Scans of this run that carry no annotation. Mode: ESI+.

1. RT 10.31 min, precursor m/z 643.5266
    643.5275  100
    641.6624  2
    641.5495  12
    641.4754  3
    641.4263  2
    640.5186  2
    614.1835  2
    605.3037  2
    604.4793  2
    574.7260  2
    574.5471  2
    572.4865  2
    543.2808  1
    527.3811  2
    507.1756  2
    504.2104  1
    479.0239  2
    449.7549  3
    409.3477  1
    395.9962  2
    387.7510  2
    371.2691  2
    367.1431  2
    359.1858  2
    339.2810  1
    326.1471  1
    310.1687  1
    300.2103  2
    279.1392  2
    256.0893  2
    239.0306  1
    213.0242  2
    211.0189  1
    204.0801  2
    118.0759  2
    107.0836  2

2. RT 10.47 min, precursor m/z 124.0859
    124.0850  100
    115.9555  3
    100.0315  3

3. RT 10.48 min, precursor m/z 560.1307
    560.1328  100
    558.3519  6
    557.3749  7
    539.6899  4
    518.4342  4
    432.1641  4
    431.1706  5
    388.1170  5
    377.0593  5
    375.0889  4
    374.0963  13
    373.0971  7
    372.0939  11
    357.0818  7
    356.0597  7
    317.2769  4
    316.0325  4
    303.0559  5
    302.0518  4
    301.0615  13
    300.0613  5
    299.0624  5
    289.0076  7
    287.0149  6
    286.0268  5
    285.0041  4
    284.0493  8
    282.0528  4
    277.9454  5
    270.0128  5
    226.0419  5
    225.0641  4
    224.0586  5
    220.9293  7
    208.0314  8
    121.8795  6

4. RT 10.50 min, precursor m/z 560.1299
    560.1279  100
    558.3915  10
    558.2789  11
    557.3741  16
    531.3195  12
    511.9886  12
    507.2690  9
    504.3454  8
    475.3248  12
    457.1160  11
    435.0735  10
    431.2527  9
    418.3267  13
    399.9456  8
    375.0836  15
    374.0919  10
    373.2414  8
    372.1005  12
    370.2572  8
    369.2980  9
    358.0706  19
    355.0705  11
    303.0539  8
    302.0556  8
    297.0187  8
    283.1161  11
    250.9902  11
    245.0353  8
    226.0366  9
    224.0704  10
    223.0561  10
    177.0392  9
    176.1100  7
    140.0794  10
    87.0432  9
    85.0294  8

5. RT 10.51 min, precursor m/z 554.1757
    552.4359  13
    552.3698  18
    551.2624  18
    527.9673  11
    522.1210  9
    506.3672  18
    445.1194  22
    412.7768  9
    403.2757  10
    373.1000  25
    372.1045  23
    371.1034  100
    371.0314  24
    368.3456  10
    359.0337  13
    357.0626  15
    356.0742  9
    356.0210  12
    355.0668  51
    339.2209  11
    301.0631  12
    300.0645  14
    299.0671  29
    297.0780  31
    285.0065  31
    281.0526  24
    281.0106  10
    269.0045  9
    260.9860  10
    232.0691  10
    227.0322  11
    225.0410  46
    224.0679  16
    223.0665  39
    222.2830  9
    164.0201  9

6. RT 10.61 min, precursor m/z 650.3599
    650.3546  100
    647.3104  5
    646.0234  4
    592.3911  5
    587.4690  4
    569.8351  7
    569.3203  4
    559.4731  9
    488.3117  5
    474.2696  5
    468.2819  6
    467.7921  20
    404.0917  7
    377.2343  4
    371.2133  4
    357.3142  4
    328.2408  7
    293.1841  4
    285.0346  9
    283.2922  4
    279.0355  9
    278.9921  5
    273.0288  6
    272.0402  4
    264.2345  5
    249.0259  4
    219.0133  9
    204.0858  11
    186.0705  12
    185.0772  6
    184.0675  6
    153.0277  5
    144.0664  4
    132.9704  5
    127.0597  4
    121.1015  5

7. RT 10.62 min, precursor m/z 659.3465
    659.3421  100
    657.5326  35
    657.4731  18
    613.7243  10
    580.2603  11
    509.3244  11
    498.1442  10
    399.2008  14
    381.0251  16
    366.1381  60
    365.1700  10
    297.0120  17
    290.9794  10
    280.9953  10
    278.9984  34
    278.0662  11
    272.2593  14
    244.2370  11
    240.2714  11
    240.0886  11
    236.9922  12
    232.0129  10
    208.9874  10
    205.0865  11
    204.0816  61
    194.9770  10
    187.9794  11
    187.0757  26
    186.0765  26
    168.0691  19
    159.9690  12
    147.9943  10
    145.0685  12
    144.0617  16
    138.0534  18
    99.0630  11

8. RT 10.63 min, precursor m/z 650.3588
    650.3651  100
    647.9352  10
    647.4938  7
    647.4338  12
    605.3448  8
    569.3376  10
    560.3243  8
    543.2961  7
    532.3040  11
    488.7946  8
    467.7970  10
    438.7806  7
    431.0663  11
    423.0862  7
    417.2276  7
    358.2435  11
    349.2654  7
    346.2360  7
    314.0464  7
    313.1984  11
    308.2642  9
    302.0635  8
    299.0456  8
    271.0374  8
    264.2680  9
    260.0390  7
    208.1129  7
    204.0864  7
    191.1781  8
    186.0780  8
    186.0473  7
    184.0722  10
    156.0502  8
    140.9811  9
    126.0534  8
    106.0534  9

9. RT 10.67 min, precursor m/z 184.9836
    184.9843  16
    180.0080  5
    179.9742  17
    168.0686  10
    163.9558  12
    161.9691  100
    158.0739  12
    156.9781  8
    146.0119  6
    143.9922  11
    143.9579  45
    143.0778  8
    143.0575  8
    141.0829  10
    139.9880  10
    135.9985  19
    132.9662  14
    127.9683  16
    119.9714  7
    117.9801  14
    116.9649  10
    110.0028  17
    107.0837  9
    101.9479  8
    99.0910  15
    82.0673  7

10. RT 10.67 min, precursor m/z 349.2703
    349.2666  100
    347.2928  5
    306.8915  7
    306.2485  5
    300.9547  5
    263.1124  10
    236.9266  10
    223.1243  9
    192.9743  9
    116.9806  9

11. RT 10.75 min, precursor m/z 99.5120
    99.5118  100
    97.5117  24
    97.4926  15
    97.0077  15
    88.0039  19

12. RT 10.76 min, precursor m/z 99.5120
    97.0063  100
    88.0018  35
    84.9949  13

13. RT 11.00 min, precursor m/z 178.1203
    178.1223  100
    155.9700  4
    139.0748  4
    135.9226  4
    119.0480  11

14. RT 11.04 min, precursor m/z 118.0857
    118.0842  100
    118.0603  9
    117.9585  16
    116.9695  4

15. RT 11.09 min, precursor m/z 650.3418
    650.3376  100
    648.4893  9
    648.4486  17
    647.4358  21
    569.8086  13
    519.4827  9
    496.3008  8
    425.0801  9
    422.0524  16
    400.0427  8
    389.2777  9
    381.0326  17
    368.1504  9
    367.1381  10
    366.1384  48
    353.0254  8
    345.0392  8
    285.2492  16
    280.9933  17
    280.0041  10
    278.9980  26
    278.0216  11
    275.9973  12
    264.2671  46
    252.2681  16
    236.9873  21
    228.9825  7
    204.0872  44
    200.9977  19
    186.0769  17
    181.0294  10
    175.1469  8
    168.0620  9
    144.0654  30
    127.0362  8
    126.0535  19

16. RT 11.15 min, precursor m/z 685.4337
    685.4339  100
    683.9068  14
    683.5472  9
    683.4879  14
    682.5086  10
    682.3789  6
    680.4877  8
    662.9998  6
    646.5392  6
    643.5920  5
    642.5894  8
    640.5551  6
    608.3881  5
    563.3849  5
    502.8405  7
    454.7427  6
    420.9574  8
    366.1573  9
    344.6678  5
    341.0126  7
    339.2110  8
    335.1548  6
    331.7358  11
    329.7915  6
    326.1780  10
    324.2820  5
    311.2669  6
    294.8574  5
    251.2325  5
    240.9180  8
    223.9953  5
    223.0011  7
    204.0867  10
    184.0698  6
    183.0984  9
    155.9881  10

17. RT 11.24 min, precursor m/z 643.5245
    643.5279  100
    641.5455  19
    641.4808  5
    641.4143  1
    640.5515  4
    640.4657  1
    640.4072  1
    636.2873  1
    617.9045  1
    598.3718  1
    593.5201  1
    556.3879  1
    525.4557  1
    510.2873  1
    484.7374  1
    484.1919  1
    365.2554  1
    361.2231  1
    347.2537  1
    340.2753  1
    339.2958  2
    339.2453  1
    327.2825  1
    325.2114  1
    311.2747  1
    237.1038  1
    228.9972  1
    217.0371  1
    208.0177  1
    194.1259  1
    185.1158  1
    183.0330  2
    157.0996  1
    119.0048  1
    107.0160  1

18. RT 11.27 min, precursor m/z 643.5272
    643.5259  100
    641.5413  10
    641.4722  10
    640.5354  3
    640.4554  2
    639.9518  1
    639.4975  3
    616.6325  1
    605.4839  2
    589.5418  1
    500.3684  1
    423.1989  1
    408.2974  2
    382.3622  2
    380.1158  2
    364.2649  2
    361.2568  2
    347.1835  1
    341.2149  1
    339.2874  6
    319.1988  2
    312.8322  2
    310.3119  1
    295.1193  1
    285.2314  1
    282.2730  1
    266.2836  2
    263.2321  1
    217.1949  2
    212.0784  1
    201.0933  1
    200.9996  2
    159.1149  1
    146.0958  1
    141.0862  1
    82.0734  1

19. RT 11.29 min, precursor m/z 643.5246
    643.5302  100
    641.6708  2
    641.5468  30
    641.4728  9
    641.0339  2
    640.9343  2
    640.8931  3
    640.5255  7
    640.4659  4
    640.3550  3
    615.1057  3
    578.0134  2
    559.2163  2
    543.3699  2
    441.1631  3
    423.2622  2
    392.9074  4
    365.2751  3
    365.1022  3
    349.2975  3
    348.2950  2
    335.2927  3
    332.2430  4
    332.0918  3
    293.0972  2
    286.8631  4
    283.1114  3
    278.9916  3
    264.2679  3
    263.1718  3
    258.0039  2
    207.0143  4
    125.1330  4
    116.9881  2

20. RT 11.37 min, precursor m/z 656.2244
    656.2340  100
    654.3188  10
    653.4758  12
    652.8900  16
    652.8408  16
    650.0292  11
    621.5010  10
    614.5571  10
    599.8395  12
    588.2339  11
    503.4689  13
    438.2791  11
    432.4126  11
    394.0657  14
    389.2451  13
    387.2490  11
    378.7380  11
    374.1038  11
    371.2254  11
    371.0997  45
    371.0714  14
    360.1779  10
    357.8838  9
    337.1648  15
    334.7411  11
    310.3083  13
    309.2743  10
    308.8607  11
    268.2585  22
    223.0598  9
    219.1708  13
    212.9925  9
    204.0835  12
    165.1599  14
    87.0551  13
    80.9489  11

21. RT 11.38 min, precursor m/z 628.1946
    628.1924  4
    593.1537  2
    447.1255  3
    446.1194  13
    445.1189  26
    430.0857  4
    429.0881  5
    374.1002  4
    373.0992  20
    372.0981  33
    371.0999  100
    360.0317  2
    359.0276  10
    357.0656  5
    356.0664  14
    355.0674  39
    341.0172  3
    301.0583  2
    300.0572  6
    299.0600  34
    298.0794  6
    297.0819  15
    287.0108  3
    286.0063  7
    285.0085  15
    283.0323  3
    282.0530  4
    281.0475  10
    268.9768  3
    266.9970  11
    226.0403  5
    225.0424  20
    224.0648  8
    223.0613  39
    207.0304  4
    167.0536  6

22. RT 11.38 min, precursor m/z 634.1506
    634.1516  100
    632.4423  4
    631.5100  3
    631.3214  3
    631.2227  3
    580.9173  2
    436.3093  3
    430.0827  2
    375.0883  6
    374.0963  4
    373.0970  11
    372.0988  8
    371.1053  6
    359.0760  2
    358.0679  8
    357.0672  9
    356.0651  4
    330.2570  4
    301.0586  7
    300.0748  4
    300.0399  2
    299.0678  2
    298.0761  3
    287.0051  6
    270.9785  3
    266.9911  4
    228.0395  2
    225.0575  10
    224.0621  3
    223.0159  2
    215.0303  3
    211.0072  5
    193.1270  2
    193.0915  3
    185.0068  3
    181.1207  2

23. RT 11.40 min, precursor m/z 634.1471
    634.1487  100
    632.4685  8
    632.2131  6
    631.5119  11
    631.3593  8
    610.0912  5
    552.7291  5
    542.4538  7
    538.5141  8
    530.4637  7
    515.3030  7
    475.3952  6
    448.1214  18
    437.0298  6
    403.1467  7
    392.1211  5
    376.0778  7
    375.0865  9
    374.0970  14
    373.0976  10
    358.0712  8
    337.2677  5
    300.0608  6
    297.0839  7
    287.0059  8
    285.9939  9
    227.0426  22
    226.0631  7
    223.0935  5
    223.0608  6
    210.0078  5
    207.0484  6
    176.1141  5
    174.9872  5
    174.0555  8
    97.0927  6

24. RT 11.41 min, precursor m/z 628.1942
    628.1975  10
    626.5822  10
    626.4069  10
    625.4037  9
    586.3900  10
    578.1459  9
    448.1435  9
    447.1219  12
    446.1198  14
    445.1243  32
    389.1065  13
    374.0919  15
    373.1020  17
    372.1013  39
    371.0998  100
    359.0262  33
    356.0735  21
    355.0679  91
    326.6710  8
    326.0095  9
    301.0643  12
    300.0659  9
    299.0577  56
    298.0836  13
    297.0771  36
    286.0110  14
    285.0081  63
    283.0276  9
    281.0481  16
    241.0717  11
    237.1560  7
    225.0435  24
    224.0569  20
    223.0647  61
    207.0322  10
    124.0825  9

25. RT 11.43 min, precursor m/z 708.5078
    708.5142  95
    706.3915  10
    705.5977  12
    704.0648  13
    666.2258  10
    665.4438  15
    664.4624  100
    663.4495  98
    643.5036  13
    623.4575  13
    609.4086  18
    608.3970  25
    607.3918  83
    552.3270  23
    551.3284  58
    551.2801  28
    537.4740  17
    496.2667  29
    495.2672  92
    495.1670  12
    440.2071  30
    439.2051  68
    434.2747  12
    384.1395  18
    383.1468  20
    383.1135  12
    366.1425  10
    363.1875  15
    352.2843  16
    327.0743  29
    300.0245  10
    278.9981  11
    221.1119  10
    184.0732  42
    144.0705  11
    82.9456  11

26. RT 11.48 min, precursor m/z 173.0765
    173.0751  100
    125.9600  8
    100.0730  6

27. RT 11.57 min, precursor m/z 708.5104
    708.5148  100
    698.1288  4
    678.0623  4
    676.3803  4
    665.4541  9
    664.4641  41
    663.4533  84
    643.5221  8
    609.3837  4
    609.2416  4
    608.3920  30
    607.6356  4
    607.3950  58
    607.3320  10
    598.5134  5
    597.8212  4
    573.3734  4
    568.3179  4
    552.3306  23
    551.3294  64
    496.2689  28
    495.2670  73
    493.3035  4
    440.2013  13
    439.2000  43
    384.1548  5
    383.1434  13
    328.0833  8
    327.0737  16
    308.1128  7
    307.1149  6
    279.1207  5
    184.0722  17
    176.9700  4
    159.1114  4
    95.0822  4

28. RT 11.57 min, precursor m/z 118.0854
    118.0855  100
    117.9595  42

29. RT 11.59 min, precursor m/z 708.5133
    708.5132  100
    706.5803  7
    705.5790  3
    705.4354  5
    665.4488  6
    664.4539  28
    663.4551  69
    663.3867  6
    640.8628  4
    608.3981  29
    608.3380  5
    607.3895  70
    607.2715  4
    553.3318  9
    552.3358  24
    551.3248  48
    551.2454  4
    538.5242  8
    524.4673  4
    497.2770  6
    496.2693  25
    495.2654  61
    440.2057  12
    439.2021  40
    435.0641  3
    385.1453  4
    384.1414  9
    383.1394  26
    327.0775  24
    325.3682  4
    307.1125  10
    273.1802  5
    251.0414  7
    206.8964  5
    184.0761  9
    183.9719  4

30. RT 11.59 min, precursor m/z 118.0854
    118.0856  100
    94.9439  5

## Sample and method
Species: Mus musculus
Instrument: maXis
Preparation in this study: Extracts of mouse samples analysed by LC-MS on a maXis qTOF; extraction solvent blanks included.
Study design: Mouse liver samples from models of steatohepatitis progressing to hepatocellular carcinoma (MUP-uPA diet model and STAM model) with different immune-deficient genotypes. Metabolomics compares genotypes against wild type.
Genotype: wild type
Model: MUP-uPA
Study: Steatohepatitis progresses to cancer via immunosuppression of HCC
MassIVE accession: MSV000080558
